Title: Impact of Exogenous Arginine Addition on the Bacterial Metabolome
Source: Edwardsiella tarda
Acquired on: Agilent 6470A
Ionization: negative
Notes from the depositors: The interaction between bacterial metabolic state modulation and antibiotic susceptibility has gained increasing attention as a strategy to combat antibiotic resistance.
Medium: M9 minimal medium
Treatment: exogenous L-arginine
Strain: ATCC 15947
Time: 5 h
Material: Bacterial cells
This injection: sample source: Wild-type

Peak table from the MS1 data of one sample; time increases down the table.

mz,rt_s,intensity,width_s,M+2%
421.193,553,1.9e6,10,-
562.275,553,1.4e6,8,-
736.227,553,1.2e6,10,-
817.465,553,1.2e6,3,-
873.510,553,6.2e5,4,-
804.215,553,6.1e5,3,-
134.920,553,6.0e5,18,-
133.066,553,5.3e5,10,-
374.906,553,4.0e5,8,-
478.257,554,3.3e6,4,-
325.184,554,2.8e6,13,-
908.503,554,1.9e6,8,-
422.087,554,1.1e6,4,-
645.449,554,8.9e5,9,-
506.211,554,6.5e5,2,-
843.479,554,2.8e6,6,-
578.310,554,2.7e6,13,-
547.286,554,1.9e6,13,-
105.562,554,9.7e5,8,-
1019.534,554,9.4e5,7,-
529.302,555,2.5e6,5,-
185.021,555,1.9e6,8,-
224.812,555,1.1e6,3,-
466.467,555,8.7e5,2,-
422.254,555,3.4e6,7,-
468.288,555,3.4e6,5,-
105.560,555,2.1e6,8,-
1351.806,555,1.3e6,6,-
116.950,555,5.5e5,8,-
116.903,555,5.1e5,9,-
423.833,556,2.8e6,5,-
134.893,556,2.1e6,4,-
468.299,556,1.6e6,7,-
463.619,556,1.5e6,7,-
110.494,556,1.5e6,7,-
844.484,556,1.1e6,6,-
116.323,556,3.5e6,3,-
464.929,556,1.4e6,5,-
214.048,556,1.2e6,6,-
476.277,556,8.5e5,8,-
872.505,556,7.4e5,8,-
232.398,556,6.7e5,4,-
103.286,557,3.6e6,4,-
562.206,557,2.1e6,3,-
550.314,557,1.6e6,6,-
116.571,557,1.4e6,6,-
232.391,557,1.1e6,4,-
1352.808,557,8.5e5,6,-
130.915,557,7.2e5,9,-
232.642,557,5.9e5,4,-
103.397,557,1.6e6,4,-
105.312,557,1.4e6,6,-
1416.833,557,1.1e6,4,-
464.654,557,1.1e6,2,-
136.890,557,8.3e5,4,-
140.010,557,7.5e5,2,-
253.288,557,5.7e5,5,-
103.509,557,5.2e5,3,-
196.037,557,3.5e6,6,-
465.475,557,3.4e6,2,-
462.295,557,2.9e6,5,-
418.662,557,2.8e6,6,-
294.182,557,8.5e5,7,-
506.285,558,2.7e6,7,-
953.553,558,1.0e6,6,-
579.311,558,9.0e5,10,-
110.610,558,5.4e5,6,-
943.580,558,3.1e6,4,-
549.254,558,1.8e6,3,-
900.539,558,8.3e5,2,-
674.485,558,6.2e5,25,-
116.950,558,5.4e5,4,-
522.234,559,1.8e6,8,-
520.302,559,1.5e6,5,-
421.298,559,1.3e6,6,-
535.273,559,6.9e5,2,-
1020.535,559,6.9e5,2,-
118.925,559,1.2e6,21,-
119.576,559,3.9e5,7,-
421.085,560,2.3e6,3,-
534.318,560,3.0e6,5,-
669.243,560,6.9e5,6,-
463.207,561,1.3e6,11,-
917.564,561,1.2e6,5,-
629.357,561,7.4e5,4,-
119.573,561,7.2e5,7,-
513.294,561,6.4e5,24,-
355.018,561,3.9e5,12,-
564.329,561,9.8e5,5,-
485.264,562,8.3e5,15,-
465.299,562,8.1e5,3,-
453.298,562,5.4e5,3,-
113.069,562,2.4e6,5,-
588.253,562,2.1e6,4,-
512.287,562,1.7e6,26,-
113.072,562,1.2e6,4,-
656.241,562,1.1e6,5,-
475.290,562,1.0e6,5,-
465.230,562,9.4e5,6,-
647.216,562,8.9e5,9,-
614.268,562,8.0e5,6,-
552.202,562,7.9e5,4,-
874.523,562,7.2e5,6,-
905.565,562,5.8e5,3,-
113.320,562,5.6e5,4,-
115.943,562,4.6e5,6,-
724.228,562,3.8e5,4,-
599.346,564,2.5e6,5,-
640.346,565,7.2e5,6,-
116.904,565,4.4e5,14,-
421.384,565,4.2e5,3,-
130.972,565,4.4e5,5,-
540.329,565,4.3e5,4,-
469.255,566,7.7e5,6,-
619.300,567,1.9e6,11,-
112.988,567,6.6e5,10,-
113.006,567,5.6e5,3,-
373.010,567,4.1e5,100,-
464.089,567,4.0e5,3,-
645.450,568,1.0e6,27,-
425.248,568,8.2e5,15,-
465.263,568,4.0e5,4,-
418.660,568,2.4e6,4,-
423.837,568,2.4e6,5,-
761.173,568,5.5e5,8,-
419.655,568,4.7e5,4,-
865.463,569,8.5e5,5,-
506.214,569,6.4e5,7,-
115.942,569,6.0e5,5,-
130.970,569,5.6e5,8,-
620.303,569,5.4e5,11,-
485.765,569,5.3e5,17,-
573.175,569,4.5e5,6,-
843.480,569,2.7e6,5,11
536.299,569,2.5e6,5,-
105.560,569,2.2e6,7,-
693.186,569,1.2e6,8,-
105.562,569,8.9e5,6,-
505.279,569,7.5e5,24,-
479.195,569,7.2e5,7,-
521.162,569,6.0e5,7,-
122.306,569,4.8e5,7,-
575.169,569,4.0e5,5,-
167.010,570,1.3e6,7,-
116.930,570,4.6e5,10,-
129.974,571,2.6e6,74,-
957.764,571,6.8e5,7,-
619.182,571,5.3e5,6,-
130.972,571,5.1e5,4,-
115.897,571,5.0e5,3,-
506.790,571,6.2e5,51,-
112.963,571,5.7e5,6,-
551.194,571,4.4e5,6,-
130.917,571,4.2e5,5,-
421.183,571,1.5e6,7,-
421.802,571,5.4e5,3,-
493.256,571,5.2e5,9,-
421.174,572,1.3e6,3,-
118.925,572,1.0e6,4,-
421.067,572,2.5e6,2,-
295.188,572,1.2e6,4,-
421.308,572,1.0e6,3,-
636.315,572,5.9e5,14,-
540.310,572,4.7e5,4,-
900.538,573,6.0e5,6,-
281.248,574,2.7e6,5,-
115.896,574,5.6e5,23,-
578.218,574,4.3e5,5,-
481.436,574,4.1e5,4,-
475.182,574,3.8e5,4,-
614.269,575,1.4e6,5,-
119.573,575,1.3e6,5,-
119.576,575,5.1e5,6,-
682.256,575,8.1e5,5,-
507.271,575,4.0e5,16,-
453.200,576,7.9e5,11,-
421.263,576,2.0e6,4,-
115.923,576,6.4e5,7,-
534.284,576,5.6e5,5,-
676.286,576,4.1e5,8,-
550.278,576,4.0e5,8,-
409.236,577,3.3e6,7,-
123.818,577,2.2e6,7,-
495.474,577,1.2e6,5,-
123.821,577,1.1e6,6,-
268.236,577,9.4e5,9,-
389.209,577,6.7e5,10,-
124.069,577,5.4e5,8,-
699.235,577,5.1e5,7,-
421.085,577,4.9e5,5,-
578.309,578,1.2e6,9,-
631.247,578,9.7e5,7,-
491.989,578,4.3e5,4,-
498.590,578,4.1e5,4,-
449.230,579,5.2e5,8,-
616.287,579,5.5e5,8,-
447.295,579,4.1e5,4,-
647.216,580,1.6e6,10,-
572.500,580,5.0e5,21,-
583.532,581,1.1e6,22,-
